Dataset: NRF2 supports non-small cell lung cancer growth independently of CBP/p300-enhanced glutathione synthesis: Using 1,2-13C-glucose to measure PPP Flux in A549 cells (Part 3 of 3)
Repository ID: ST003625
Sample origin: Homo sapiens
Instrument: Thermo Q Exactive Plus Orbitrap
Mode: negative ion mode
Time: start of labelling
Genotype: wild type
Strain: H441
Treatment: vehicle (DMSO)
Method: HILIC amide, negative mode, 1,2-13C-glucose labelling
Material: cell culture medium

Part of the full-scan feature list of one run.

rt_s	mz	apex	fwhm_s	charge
131	258.046	2.2e5	10	-
131	116.933	1.9e5	2	-
131	243.046	1.7e5	12	-
131	186.924	1.6e5	2	-
131	245.034	1.6e5	2	-
131	277.096	1.4e5	2	-
131	259.050	1.3e5	2	-
131	400.101	1.3e5	5	-
131	265.038	1.0e5	1	-
131	187.060	1.0e5	5	-
131	356.094	7.9e4	2	-
131	241.050	7.6e4	5	-
131	328.062	7.4e4	5	-
131	346.118	7.4e4	3	-
131	62.003	7.2e4	3	-
131	255.087	7.1e4	3	-
131	190.036	7.1e5	3	1
131	119.946	7.0e5	9	-
131	127.000	6.5e5	2	-
131	195.905	6.4e5	5	1
131	300.068	2.5e5	3	-
131	271.041	2.3e5	4	-
131	192.911	2.2e5	5	-
131	232.031	2.1e5	4	-
131	122.975	2.1e5	3	-
131	187.046	2.1e5	2	-
131	112.014	2.0e5	12	-
131	243.027	2.0e5	9	-
131	217.011	1.9e5	4	-
131	357.240	1.5e5	2	-
131	144.040	1.2e5	3	-
131	137.985	1.2e5	3	-
131	150.889	1.2e5	11	-
131	329.153	1.0e5	2	-
131	186.076	9.8e4	4	-
131	266.804	7.6e4	3	-
131	201.076	7.5e4	3	-
131	128.045	7.4e4	7	-
131	134.898	2.8e5	5	-
131	121.943	2.2e5	9	-
131	293.176	1.9e5	4	-
131	219.054	1.0e5	3	-
131	127.025	8.1e4	3	-
131	173.885	7.8e4	4	-
131	393.216	7.6e4	2	-
132	249.100	4.9e5	9	-
132	257.819	1.4e5	1	-
132	303.048	1.0e5	2	-
132	242.103	8.7e4	4	-
132	257.239	7.3e4	12	-
132	208.072	7.2e4	4	-
132	191.049	6.9e5	2	1
132	248.843	3.4e5	1	-
132	213.879	1.5e5	2	-
132	98.060	9.0e4	3	-
132	215.876	7.9e4	1	-
132	255.822	1.0e5	2	-
132	95.980	7.2e4	5	-
132	236.953	5.3e5	3	-
133	140.985	3.1e5	4	-
133	161.913	1.5e5	6	-
133	225.926	9.8e4	2	-
133	116.933	2.6e5	5	-
133	125.899	1.5e5	1	-
133	346.260	9.1e4	11	-
133	118.926	1.4e5	16	-
133	287.984	7.9e4	9	-
134	127.000	9.8e5	3	-
134	119.016	9.5e5	3	-
134	112.984	5.3e5	5	-
134	129.990	1.5e5	10	-
134	137.023	7.1e4	8	-
134	117.927	5.0e5	17	1
134	248.998	1.0e5	6	-
134	392.846	9.6e4	10	-
134	125.899	8.7e4	2	-
135	179.037	7.5e5	10	-
135	243.160	1.5e5	7	-
135	248.952	1.3e5	13	-
135	196.852	8.9e4	8	-
135	140.985	3.1e5	7	-
135	71.013	2.2e5	6	-
135	61.019	1.9e5	2	-
135	339.200	7.5e4	17	-
135	265.148	7.1e4	12	-
135	130.991	1.1e6	2	-
135	194.855	9.2e4	5	-
136	135.970	8.7e5	3	-
136	125.899	9.9e4	3	-
136	122.071	7.4e4	20	-
137	127.000	9.3e5	10	-
137	294.982	8.4e4	12	-
137	248.944	7.6e4	6	-
137	119.016	9.9e5	6	-
137	61.019	1.5e5	3	-
137	127.050	1.2e5	11	-
137	417.213	7.5e4	7	-
137	106.040	2.9e5	33	-
137	339.904	2.4e5	22	-
137	381.882	2.3e5	23	-
138	349.251	1.9e5	19	-
138	213.982	1.5e5	39	-
138	223.019	1.2e5	10	-
138	135.970	9.3e5	1	-
138	248.846	4.5e5	8	-
138	337.906	5.1e5	48	-
138	240.036	9.9e4	12	-
138	125.899	9.4e4	2	-
138	268.094	7.8e4	7	-
138	107.035	7.5e4	4	-
139	82.040	1.1e5	29	-
139	351.221	9.3e4	7	-
139	390.847	7.8e4	9	-
139	248.948	7.3e4	9	-
139	135.970	9.2e5	6	-
139	306.058	1.9e5	6	-
139	279.039	1.4e5	5	-
140	135.030	1.8e5	6	-
140	125.899	1.2e5	3	-
141	116.933	2.5e5	8	-
141	383.881	2.1e5	15	-
141	248.998	7.4e4	2	-
142	136.025	7.2e4	19	-
142	112.050	4.8e5	5	1
142	140.985	2.7e5	8	-
143	61.019	1.5e5	5	-
143	116.971	1.2e5	5	-
143	119.016	9.4e5	4	-
143	216.981	2.8e5	4	1
143	125.899	9.7e4	3	-
144	249.100	4.1e5	5	-
144	60.031	1.4e5	5	-
144	222.090	1.0e5	5	-
145	143.063	7.8e4	4	-
145	125.899	1.1e5	2	-
145	135.970	8.2e5	2	-
145	112.984	5.8e5	22	-
146	248.846	3.8e5	6	-
146	119.016	1.0e6	4	-
146	126.904	1.8e5	43	-
146	146.907	1.5e5	5	-
146	248.952	8.9e4	20	-
147	116.971	1.3e5	7	-
147	209.949	7.0e4	4	-
148	127.000	8.9e5	2	-
148	173.045	9.6e4	5	-
148	125.899	1.2e5	4	-
148	526.165	7.0e4	5	-
149	249.100	3.5e5	6	-
149	127.000	9.1e5	2	1
150	226.083	1.2e5	5	-
150	122.035	9.9e4	8	-
150	98.023	6.8e5	17	-
151	187.060	2.1e5	4	-
151	248.846	3.4e5	6	-
152	125.899	1.1e5	3	-
152	140.985	2.9e5	4	-
153	116.933	2.3e5	7	-
153	119.016	1.1e6	7	-
153	91.029	7.0e5	37	-
153	105.045	8.5e4	1	-
153	143.020	8.5e4	8	-
154	127.000	1.0e6	4	-
154	125.899	1.1e5	2	-
154	179.037	7.9e5	29	-
154	116.971	1.1e5	2	-
154	328.071	1.2e5	48	-
154	129.091	3.5e5	55	-
154	281.983	7.3e4	14	-
155	119.016	1.1e6	3	-
155	135.970	8.0e5	61	-
155	249.100	3.2e5	9	-
155	173.081	8.5e4	6	-
155	157.036	9.9e5	4	-
155	357.062	2.3e5	3	1
155	114.030	8.6e4	4	-
155	179.046	1.3e5	6	-
156	242.043	5.6e5	24	-
156	118.029	2.0e5	15	-
156	220.032	1.5e5	4	-
156	131.025	1.3e5	5	-
156	142.040	7.3e4	5	-
156	158.039	7.3e4	4	-
156	97.003	7.1e4	3	-
156	117.927	4.8e5	9	-
156	61.972	1.5e5	4	-
156	125.899	1.4e5	2	-
156	229.144	9.2e4	4	-
156	215.023	8.6e5	4	-
156	217.020	3.1e5	4	-
156	173.045	8.6e4	5	-
157	140.985	2.7e5	5	-
157	239.068	7.2e4	5	-
157	327.087	1.1e5	34	-
157	125.899	1.1e5	3	-
158	137.985	1.0e5	8	-
158	121.049	7.9e4	4	-
158	181.071	1.7e5	4	-
158	122.035	9.2e4	8	-
158	119.016	1.1e6	3	-
159	136.060	5.3e5	3	-
159	300.182	2.9e5	3	1
160	125.899	1.4e5	4	-
160	131.070	9.4e4	9	-
160	143.107	2.9e5	45	-
161	248.846	2.9e5	8	-
161	119.016	1.2e6	3	-
161	215.067	9.9e5	10	1
161	123.901	3.5e5	7	-
161	171.077	1.7e5	7	-
162	249.103	2.4e5	2	-
162	116.971	1.4e5	8	-
162	125.899	1.3e5	4	-
162	300.067	1.0e5	6	-
162	116.933	2.4e5	4	-
162	127.000	1.1e6	3	-
162	298.070	2.5e5	6	-
162	132.953	7.9e4	4	-
162	151.025	7.7e5	3	1
162	325.089	5.7e5	7	1
162	103.039	3.0e5	3	-
162	249.097	2.1e5	2	-
163	112.984	5.0e5	6	-
163	214.021	1.4e5	3	-
163	127.000	1.1e6	2	-
163	87.044	1.4e5	29	-
163	125.899	1.4e5	4	-
164	189.040	1.1e5	2	-
164	119.016	1.2e6	3	-
164	172.097	1.9e5	3	-
165	116.933	2.4e5	2	-
165	325.311	8.4e4	3	-
166	249.100	2.9e5	6	-
166	60.031	1.5e5	6	-
166	374.992	7.2e4	8	-
166	116.933	2.1e5	1	-
166	116.971	1.3e5	4	-
166	288.909	1.4e5	30	-
167	121.029	3.3e5	2	-
167	116.933	2.3e5	1	-
167	248.994	7.3e4	3	-
167	286.912	2.9e5	45	-
167	354.086	1.1e5	22	-
167	225.113	3.5e5	4	1
167	125.899	1.4e5	3	-
167	144.922	1.2e5	3	-
167	115.919	1.1e5	5	-
167	202.987	1.2e6	61	1
167	112.984	6.0e5	54	-
167	100.932	4.0e5	3	-
167	188.971	3.3e5	3	-
167	165.022	1.5e5	9	-
167	253.075	9.1e4	6	-
167	251.059	8.7e4	6	-
168	142.974	1.7e5	9	-
168	105.018	1.5e5	4	-
168	140.985	6.4e5	4	-
168	91.002	1.2e5	3	-
168	127.000	1.3e6	5	-
168	95.975	8.8e4	3	-
168	248.846	2.6e5	6	-
169	119.016	1.1e6	3	-
169	63.991	1.6e5	32	-
170	309.033	1.4e5	2	-
170	119.016	1.1e6	2	-
170	91.049	6.2e5	2	-
170	91.029	5.7e5	4	1
170	134.063	1.8e5	2	-
170	217.070	1.4e5	2	-
170	125.899	1.2e5	2	-
170	220.045	9.3e4	2	-
171	119.016	1.3e6	3	-
171	123.901	4.1e5	9	-
171	249.100	2.7e5	11	-
171	302.055	1.6e5	55	-
171	188.981	8.4e4	2	-
171	86.023	1.3e5	11	-
172	129.029	2.0e5	13	-
172	116.971	1.2e5	7	-
172	248.843	1.9e5	2	-
172	128.009	7.7e4	12	-
173	116.933	2.6e5	9	-
173	144.029	2.1e5	14	-
173	125.899	1.3e5	6	-
173	127.000	1.2e6	2	-
173	248.849	2.1e5	2	-
174	91.029	5.4e5	1	-
175	119.016	1.2e6	3	-
175	256.961	1.2e5	55	-
175	60.001	1.5e5	3	-
175	61.019	1.4e5	4	-
175	298.060	8.9e4	19	-
175	60.019	2.3e5	4	-
176	91.029	7.0e5	3	-
176	116.024	1.7e5	58	-
176	127.000	1.1e6	2	-
176	82.029	2.1e5	116	-
176	116.971	1.1e5	4	-
176	215.128	1.1e5	3	-
176	119.016	1.2e6	2	-
177	218.103	4.8e5	2	1
177	281.099	2.0e5	2	-
177	126.904	1.5e5	66	-
178	183.015	2.6e5	3	-
178	123.901	4.4e5	10	-
178	145.050	1.9e5	7	-
178	136.891	1.2e5	15	-
178	125.899	1.4e5	6	-
178	289.102	9.9e5	2	1
178	333.092	3.6e5	2	1
178	248.952	7.9e4	4	-
179	127.000	1.4e6	4	-
179	125.899	1.7e5	3	-
179	99.007	1.3e5	17	-
179	119.016	1.3e6	3	1
179	248.846	2.5e5	5	-
179	116.933	2.3e5	6	-
179	88.996	7.5e4	3	-
180	307.112	2.1e5	3	-
180	129.018	8.1e4	4	-
181	127.000	1.4e6	3	-
181	141.070	7.0e4	7	-
182	140.985	3.7e5	36	-
182	262.989	1.3e5	9	-
182	119.016	1.2e6	4	-
182	117.927	8.4e5	27	-
182	159.058	4.1e5	2	-
182	249.100	2.5e5	8	-
182	171.946	1.3e5	11	-
182	247.013	1.0e5	11	-
182	201.037	8.8e4	7	-
182	95.980	8.5e4	4	-
182	144.922	8.0e4	3	-
183	171.027	2.3e5	13	-
183	61.972	2.1e5	2	-
183	125.899	1.6e5	3	-
183	148.969	1.1e5	7	-
183	148.906	9.2e4	14	-
183	267.233	7.4e4	13	-
183	121.039	1.2e5	3	-
184	91.029	6.2e5	15	-
184	144.066	1.7e5	2	-
184	174.001	1.4e5	9	-
184	62.003	2.1e5	8	-
184	192.883	1.2e5	60	-
185	110.035	1.6e5	70	-
185	130.991	5.9e5	16	-
185	190.883	1.5e5	6	-
185	243.062	1.5e5	3	-
186	121.040	2.3e5	4	-
186	129.018	8.1e4	6	-
186	125.899	1.9e5	3	-
186	217.011	1.2e5	2	-
186	341.084	1.1e5	5	-
187	102.018	1.0e5	3	-
187	88.003	1.7e5	2	-
187	248.846	2.4e5	6	-
187	146.907	2.1e5	19	-
187	125.899	1.9e5	1	-
187	201.113	1.5e5	2	-
188	165.074	1.3e5	5	-
188	248.956	1.2e5	13	-
188	130.086	1.1e6	1	-
188	151.060	9.9e4	4	-
188	129.018	7.7e4	1	-
188	116.971	9.4e4	1	-
189	164.071	1.1e6	6	-
189	128.034	1.9e5	4	-
189	139.025	1.6e5	2	-
189	216.030	1.1e5	2	-
189	283.078	8.3e4	4	-
189	141.022	7.2e4	10	-
189	171.065	3.6e5	2	-
189	200.986	8.4e4	3	-
189	127.000	1.3e6	7	-
189	125.899	1.8e5	3	-
189	187.097	1.8e5	4	-
190	246.075	7.2e4	5	-
190	116.971	9.0e4	3	-
191	154.946	4.9e5	24	-
191	212.090	2.5e5	11	-
191	125.899	1.7e5	2	-
191	116.933	2.6e5	4	-
191	173.045	1.3e5	3	-
191	200.056	1.1e5	3	-
191	118.926	2.8e5	27	-
191	116.971	9.4e4	4	-
192	112.954	3.3e5	33	-
192	141.021	7.8e4	4	-
192	251.074	7.4e4	6	-
192	370.080	7.0e4	8	-
192	193.014	8.9e4	3	-
192	199.037	7.5e4	4	-
193	125.899	1.6e5	2	-
193	96.969	1.0e5	12	-
193	87.019	1.0e5	9	-
193	89.940	7.9e4	22	-
193	117.927	9.9e5	11	-
193	95.951	3.2e5	58	-
193	249.100	2.2e5	8	-
